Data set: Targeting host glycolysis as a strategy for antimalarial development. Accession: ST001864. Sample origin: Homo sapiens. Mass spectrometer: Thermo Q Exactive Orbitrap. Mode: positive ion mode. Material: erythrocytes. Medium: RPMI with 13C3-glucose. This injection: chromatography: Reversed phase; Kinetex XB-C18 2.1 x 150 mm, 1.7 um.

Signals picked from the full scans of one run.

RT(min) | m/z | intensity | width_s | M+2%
1.38 | 259.983 | 1.1e6 | 7 | -
1.38 | 248.928 | 1.1e6 | 4 | -
1.38 | 165.501 | 1.0e6 | 7 | -
1.38 | 105.981 | 9.8e5 | 3 | -
1.38 | 281.900 | 9.4e5 | 11 | -
1.38 | 152.952 | 9.0e5 | 9 | -
1.38 | 138.998 | 8.6e5 | 4 | -
1.38 | 277.950 | 8.1e5 | 7 | -
1.38 | 250.928 | 7.8e5 | 9 | -
1.38 | 118.508 | 7.6e5 | 7 | -
1.38 | 145.488 | 7.5e5 | 5 | -
1.38 | 134.956 | 6.9e5 | 7 | -
1.38 | 78.999 | 6.2e5 | 9 | -
1.38 | 283.897 | 5.7e5 | 7 | -
1.38 | 264.968 | 5.7e5 | 7 | -
1.38 | 161.027 | 5.4e5 | 5 | -
1.38 | 148.956 | 5.2e5 | 3 | -
1.38 | 137.476 | 4.9e5 | 8 | -
1.38 | 279.946 | 4.9e5 | 2 | -
1.38 | 230.966 | 4.6e5 | 6 | -
1.38 | 134.920 | 4.6e5 | 6 | -
1.38 | 183.995 | 4.5e5 | 2 | -
1.38 | 208.980 | 4.4e5 | 4 | -
1.38 | 146.490 | 4.4e5 | 7 | -
1.38 | 161.495 | 4.3e5 | 4 | -
1.39 | 167.487 | 6.7e6 | 9 | -
1.39 | 88.040 | 3.5e6 | 7 | -
1.39 | 473.120 | 1.5e6 | 8 | -
1.39 | 79.034 | 1.4e6 | 12 | -
1.39 | 81.015 | 1.4e6 | 18 | -
1.39 | 263.934 | 1.1e6 | 11 | -
1.39 | 97.995 | 1.1e6 | 11 | -
1.39 | 79.009 | 9.7e5 | 4 | -
1.39 | 147.984 | 8.7e5 | 4 | -
1.39 | 254.965 | 6.1e5 | 4 | -
1.39 | 252.108 | 5.4e5 | 6 | -
1.39 | 293.926 | 5.1e5 | 11 | -
1.39 | 112.051 | 5.0e5 | 6 | -
1.39 | 319.002 | 4.4e5 | 7 | -
1.39 | 186.943 | 4.1e5 | 11 | -
1.40 | 79.014 | 4.6e6 | 7 | -
1.40 | 157.042 | 1.2e6 | 11 | -
1.40 | 177.007 | 7.5e5 | 9 | -
1.40 | 196.957 | 5.4e5 | 9 | -
1.40 | 167.989 | 5.0e5 | 6 | -
1.40 | 148.992 | 5.0e5 | 4 | -
1.41 | 176.510 | 5.1e5 | 4 | -
1.41 | 302.961 | 5.0e5 | 3 | -
1.42 | 81.018 | 1.9e8 | 2 | -
1.42 | 79.020 | 2.9e7 | 16 | -
1.42 | 134.045 | 2.5e7 | 7 | -
1.42 | 273.963 | 9.1e6 | 13 | 14
1.42 | 240.988 | 5.2e6 | 8 | 7
1.42 | 116.035 | 2.3e6 | 6 | -
1.42 | 342.984 | 1.7e6 | 4 | -
1.42 | 260.956 | 1.2e6 | 16 | -
1.42 | 74.025 | 1.2e6 | 7 | -
1.42 | 78.014 | 9.7e5 | 19 | -
1.42 | 328.019 | 7.5e5 | 4 | -
1.42 | 267.978 | 6.6e5 | 4 | -
1.42 | 153.959 | 6.6e5 | 4 | -
1.42 | 140.010 | 6.6e5 | 6 | -
1.42 | 117.103 | 6.2e5 | 4 | -
1.42 | 255.963 | 6.2e5 | 6 | -
1.42 | 76.040 | 5.9e5 | 4 | -
1.42 | 197.947 | 5.8e5 | 6 | -
1.42 | 250.006 | 5.8e5 | 5 | -
1.42 | 297.963 | 5.1e5 | 9 | -
1.42 | 265.978 | 4.3e5 | 4 | -
1.42 | 163.039 | 4.3e5 | 7 | -
1.42 | 210.955 | 4.0e5 | 9 | -
1.42 | 217.014 | 3.9e5 | 3 | -
1.44 | 245.968 | 4.2e6 | 9 | -
1.44 | 167.954 | 1.1e6 | 9 | -
1.44 | 185.965 | 7.4e5 | 6 | -
1.44 | 271.967 | 5.8e5 | 6 | -
1.44 | 128.951 | 4.8e5 | 6 | -
1.44 | 136.972 | 4.8e5 | 4 | -
1.44 | 219.010 | 4.3e5 | 6 | -
1.45 | 81.018 | 1.8e8 | 3 | -
1.45 | 247.963 | 6.9e5 | 8 | -
1.46 | 427.095 | 5.9e5 | 6 | -
1.46 | 406.005 | 4.0e5 | 5 | -
1.47 | 265.930 | 4.9e5 | 10 | -
1.47 | 127.513 | 4.8e5 | 4 | -
1.48 | 79.022 | 3.3e9 | 5 | -
1.51 | 81.018 | 1.5e8 | 8 | -
1.51 | 65.994 | 1.1e6 | 13 | -
1.52 | 137.503 | 3.9e5 | 3 | -
1.53 | 301.958 | 4.5e6 | 24 | 10
1.53 | 124.059 | 6.1e5 | 3 | -
1.53 | 180.946 | 4.5e5 | 6 | -
1.54 | 137.046 | 9.3e5 | 4 | -
1.56 | 79.022 | 2.8e9 | 4 | -
1.56 | 118.508 | 6.4e5 | 21 | -
1.56 | 120.081 | 5.2e5 | 6 | -
1.56 | 188.071 | 4.8e5 | 6 | -
1.57 | 195.949 | 5.7e6 | 17 | 4
1.57 | 223.944 | 3.3e6 | 11 | 4
1.57 | 162.974 | 1.7e6 | 10 | -
1.57 | 107.000 | 1.6e6 | 11 | -
1.57 | 157.084 | 9.9e5 | 9 | -
1.57 | 116.006 | 9.4e5 | 12 | -
1.57 | 136.076 | 8.2e5 | 11 | -
1.57 | 166.086 | 6.2e5 | 13 | -
1.57 | 180.984 | 6.1e5 | 12 | -
1.57 | 376.259 | 4.6e5 | 14 | -
1.58 | 132.102 | 1.4e7 | 12 | -
1.58 | 100.076 | 7.1e6 | 23 | -
1.58 | 81.027 | 5.6e6 | 3 | -
1.58 | 114.092 | 2.5e6 | 34 | -
1.58 | 182.081 | 1.8e6 | 9 | -
1.58 | 165.055 | 4.5e5 | 9 | -
1.58 | 236.975 | 3.9e5 | 14 | -
1.59 | 113.108 | 2.6e6 | 28 | -
1.61 | 79.022 | 2.1e9 | 4 | -
1.61 | 133.105 | 9.2e5 | 14 | -
1.61 | 338.102 | 8.3e5 | 8 | -
1.62 | 86.097 | 5.4e6 | 13 | -
1.63 | 93.038 | 8.0e5 | 12 | -
1.64 | 88.507 | 1.0e6 | 38 | -
1.65 | 320.091 | 4.3e6 | 4 | 5
1.65 | 135.945 | 4.8e5 | 8 | -
1.68 | 81.018 | 8.7e7 | 4 | -
1.69 | 79.022 | 1.5e9 | 3 | -
1.69 | 149.023 | 5.3e6 | 25 | -
1.69 | 279.159 | 2.4e6 | 5 | -
1.69 | 91.022 | 7.2e5 | 18 | -
1.69 | 127.514 | 4.6e5 | 10 | -
1.70 | 76.040 | 7.5e5 | 24 | -
1.70 | 205.086 | 4.3e5 | 8 | -
1.71 | 79.022 | 1.7e9 | 6 | -
1.71 | 290.135 | 1.7e6 | 7 | -
1.71 | 308.109 | 6.4e5 | 9 | -
1.73 | 179.049 | 1.4e6 | 10 | -
1.73 | 439.017 | 8.0e5 | 9 | -
1.74 | 308.091 | 9.2e7 | 9 | 4
1.74 | 615.175 | 1.1e6 | 8 | 13
1.74 | 330.073 | 9.4e5 | 11 | -
1.74 | 233.059 | 7.8e5 | 9 | -
1.74 | 79.013 | 6.4e5 | 4 | -
1.75 | 233.982 | 1.0e6 | 7 | -
1.76 | 113.964 | 2.1e6 | 4 | -
1.78 | 79.022 | 1.4e9 | 6 | -
1.78 | 81.018 | 6.2e7 | 7 | -
1.78 | 267.970 | 7.3e5 | 9 | -
1.79 | 128.951 | 2.5e6 | 15 | -
1.80 | 114.092 | 2.3e6 | 7 | -
1.81 | 79.024 | 8.5e6 | 8 | -
1.81 | 100.015 | 5.7e5 | 15 | -
1.84 | 97.512 | 1.0e6 | 53 | -
1.85 | 113.108 | 2.4e6 | 3 | -
1.85 | 114.092 | 2.2e6 | 3 | -
1.85 | 70.013 | 7.7e5 | 11 | -
1.89 | 79.022 | 1.0e9 | 6 | -
1.89 | 80.021 | 8.7e6 | 21 | -
1.89 | 109.020 | 7.6e5 | 46 | -
1.93 | 158.961 | 4.0e6 | 11 | -
1.95 | 79.022 | 8.8e8 | 3 | -
1.95 | 113.964 | 2.3e6 | 8 | -
1.95 | 100.015 | 5.6e5 | 3 | -
1.96 | 123.056 | 3.2e6 | 11 | -
1.96 | 114.092 | 2.3e6 | 4 | -
1.97 | 79.022 | 9.6e8 | 4 | -
1.97 | 81.018 | 4.3e7 | 9 | -
1.98 | 348.070 | 3.0e6 | 25 | -
1.99 | 128.951 | 2.6e6 | 10 | -
1.99 | 114.092 | 2.4e6 | 5 | -
2.03 | 79.022 | 8.8e8 | 5 | -
2.03 | 113.964 | 2.4e6 | 5 | -
2.09 | 79.022 | 7.8e8 | 6 | -
2.09 | 100.015 | 6.4e5 | 8 | -
2.09 | 81.521 | 5.4e5 | 41 | -
2.11 | 130.967 | 1.7e6 | 32 | -
2.11 | 176.038 | 5.5e5 | 11 | -
2.15 | 79.022 | 6.4e8 | 10 | -
2.18 | 70.014 | 9.4e5 | 55 | -
2.21 | 100.015 | 4.1e5 | 15 | -
2.26 | 81.018 | 2.4e7 | 6 | -
2.30 | 79.022 | 5.0e8 | 3 | -
2.30 | 130.050 | 1.4e6 | 27 | -
2.31 | 74.061 | 8.8e6 | 19 | -
2.32 | 79.022 | 4.3e8 | 3 | -
2.34 | 107.951 | 1.1e6 | 16 | -
2.34 | 161.970 | 1.0e6 | 14 | -
2.34 | 163.940 | 9.9e5 | 15 | -
2.34 | 275.889 | 7.2e5 | 11 | -
2.34 | 200.972 | 7.1e5 | 14 | -
2.34 | 153.956 | 5.7e5 | 15 | -
2.34 | 280.868 | 5.2e5 | 7 | -
2.34 | 144.938 | 4.6e5 | 11 | -
2.35 | 128.951 | 5.6e6 | 26 | -
2.35 | 141.959 | 3.2e6 | 14 | -
2.35 | 130.967 | 3.0e6 | 32 | -
2.35 | 135.946 | 1.6e6 | 15 | -
2.35 | 116.972 | 1.4e6 | 16 | -
2.35 | 140.951 | 1.3e6 | 12 | -
2.35 | 143.959 | 9.4e5 | 14 | -
2.35 | 172.977 | 6.0e5 | 17 | -
2.35 | 185.965 | 5.5e5 | 12 | -
2.35 | 118.943 | 4.6e5 | 6 | -
2.35 | 117.960 | 4.2e5 | 19 | -
2.35 | 142.967 | 4.0e5 | 14 | -
2.37 | 113.964 | 6.0e6 | 16 | 24
2.37 | 139.988 | 1.4e6 | 16 | -
2.37 | 182.985 | 1.4e6 | 14 | -
2.37 | 154.990 | 1.3e6 | 15 | -
2.37 | 131.974 | 1.3e6 | 16 | -
2.37 | 171.993 | 1.2e6 | 33 | -
2.37 | 169.977 | 1.2e6 | 26 | -
2.37 | 111.021 | 1.1e6 | 22 | -
2.37 | 199.988 | 1.0e6 | 26 | -
2.37 | 141.984 | 6.0e5 | 16 | -
2.37 | 112.018 | 4.8e5 | 16 | -
2.37 | 125.964 | 4.5e5 | 11 | -
2.37 | 156.991 | 4.1e5 | 16 | -
2.39 | 158.962 | 9.5e6 | 21 | -
2.39 | 186.956 | 3.2e6 | 21 | -
2.39 | 148.977 | 2.7e6 | 36 | -
2.39 | 99.513 | 2.6e6 | 24 | -
2.39 | 184.986 | 2.1e6 | 14 | 35
2.39 | 176.972 | 1.6e6 | 25 | -
2.39 | 303.884 | 1.5e6 | 11 | -
2.39 | 159.969 | 1.5e6 | 14 | -
2.39 | 146.961 | 1.5e6 | 32 | -
2.39 | 126.972 | 5.6e5 | 12 | -
2.39 | 90.508 | 4.3e5 | 19 | -
2.40 | 100.511 | 1.1e6 | 23 | -
2.40 | 98.513 | 1.1e6 | 26 | -
2.40 | 125.961 | 9.7e5 | 16 | -
2.40 | 156.966 | 6.4e5 | 20 | -
2.40 | 90.948 | 4.7e5 | 14 | -
2.40 | 140.962 | 3.9e5 | 14 | -
2.44 | 79.022 | 3.9e8 | 5 | -
2.44 | 81.018 | 1.9e7 | 5 | -
2.50 | 81.018 | 1.6e7 | 4 | -
2.51 | 307.083 | 1.4e6 | 27 | -
2.56 | 79.022 | 3.0e8 | 4 | -
2.59 | 166.086 | 3.7e6 | 27 | -
2.59 | 120.081 | 3.0e6 | 27 | -
2.59 | 238.928 | 4.5e5 | 29 | -
2.59 | 210.933 | 4.5e5 | 26 | -
2.60 | 102.035 | 5.4e5 | 17 | -
2.66 | 79.024 | 2.0e6 | 6 | -
2.68 | 74.061 | 8.7e6 | 3 | -
2.69 | 79.022 | 2.7e8 | 5 | -
2.75 | 100.076 | 1.0e7 | 71 | -
2.75 | 74.061 | 9.9e6 | 5 | -
2.76 | 79.022 | 2.5e8 | 3 | -
2.79 | 81.018 | 1.1e7 | 4 | -
2.82 | 79.022 | 2.3e8 | 5 | -
2.85 | 100.076 | 1.1e7 | 3 | -
2.87 | 81.018 | 1.0e7 | 4 | -
2.91 | 79.022 | 2.1e8 | 8 | -
2.91 | 81.026 | 5.3e5 | 7 | -
